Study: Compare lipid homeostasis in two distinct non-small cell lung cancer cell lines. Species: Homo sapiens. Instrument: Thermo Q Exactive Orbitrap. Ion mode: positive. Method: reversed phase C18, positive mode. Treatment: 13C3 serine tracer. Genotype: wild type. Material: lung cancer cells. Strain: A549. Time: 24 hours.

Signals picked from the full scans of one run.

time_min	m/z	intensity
5.87	620.4368	1.4e6
5.87	308.2792	2.5e5
5.87	524.3610	2.4e5
5.87	313.2346	4.7e5
5.88	502.3477	2.2e5
5.89	291.2527	8.9e5
5.90	249.1847	3.6e5
5.92	576.4104	1.4e6
5.93	339.1572	4.1e5
5.93	526.4310	2.5e5
5.94	355.2239	3.8e5
5.94	412.1511	3.5e5
5.94	390.1695	3.3e5
5.94	482.4046	3.1e5
5.94	269.2084	2.9e5
5.94	942.6359	2.6e5
5.94	438.3783	2.6e5
5.94	320.2556	2.2e5
5.96	299.1614	3.2e5
5.96	372.3101	3.1e5
5.96	377.3255	2.9e5
5.96	480.3343	2.4e5
5.97	335.1248	2.4e6
5.97	532.3839	1.2e6
5.97	313.1429	1.2e6
5.97	421.2320	5.8e5
5.97	383.2034	4.8e5
5.97	281.2471	2.0e5
5.98	289.1534	1.3e6
5.98	211.1092	7.4e5
5.98	468.3079	6.5e5
5.98	361.2216	4.7e5
5.98	255.2427	4.2e5
5.98	898.6094	4.0e5
5.98	298.3464	3.5e5
5.98	596.3553	3.0e5
6.00	349.1802	1.2e6
6.00	330.2632	7.0e5
6.00	352.2451	5.4e5
6.00	270.2424	4.7e5
6.00	261.1245	3.2e5
6.00	367.1783	2.8e5
6.00	524.4303	2.8e5
6.00	411.1542	2.7e5
6.00	564.4231	2.1e5
6.00	344.2249	2.0e5
6.01	222.1826	2.2e6
6.01	719.3355	1.3e6
6.01	491.1114	9.9e5
6.01	697.3541	7.6e5
6.01	610.3709	5.5e5
6.01	513.0934	5.4e5
6.01	453.1651	4.7e5
6.01	429.1207	4.4e5
6.01	839.2850	4.0e5
6.01	455.3364	3.9e5
6.01	387.1359	2.1e5
6.01	777.2944	2.0e5
6.01	861.2665	2.0e5
6.01	1067.5084	2.0e5
6.03	230.2476	1.0e6
6.03	854.5830	5.3e5
6.03	317.1143	3.1e5
6.03	579.2930	2.9e5
6.03	302.2140	2.6e5
6.03	713.2785	2.4e5
6.03	711.4004	2.1e5
6.03	611.0616	2.0e5
6.04	488.3576	9.3e5
6.04	273.1845	5.7e5
6.04	551.2405	2.8e5
6.04	546.2847	2.6e5
6.06	275.1434	2.8e5
6.06	374.3258	2.2e5
6.07	371.3262	1.4e6
6.07	271.2199	1.4e6
6.07	393.3083	1.3e6
6.07	268.2632	9.5e5
6.07	810.5572	8.0e5
6.07	363.2866	4.4e5
6.07	322.2713	3.9e5
6.07	282.2786	3.6e5
6.09	624.3867	4.3e5
6.10	411.0933	9.0e5
6.10	207.0322	5.3e5
6.10	444.3316	5.2e5
6.10	371.1008	5.1e5
6.10	355.0694	4.8e5
6.11	766.5311	9.2e5
6.11	313.1580	4.8e5
6.12	353.1507	2.4e6
6.12	295.1479	7.3e5
6.12	331.1684	3.3e5
6.13	550.2766	3.3e5
6.15	468.3082	1.6e6
6.15	496.3030	5.4e5
6.15	490.2900	4.9e5
6.15	291.2527	3.6e5
6.15	650.4025	2.0e5
6.17	722.5048	9.9e5
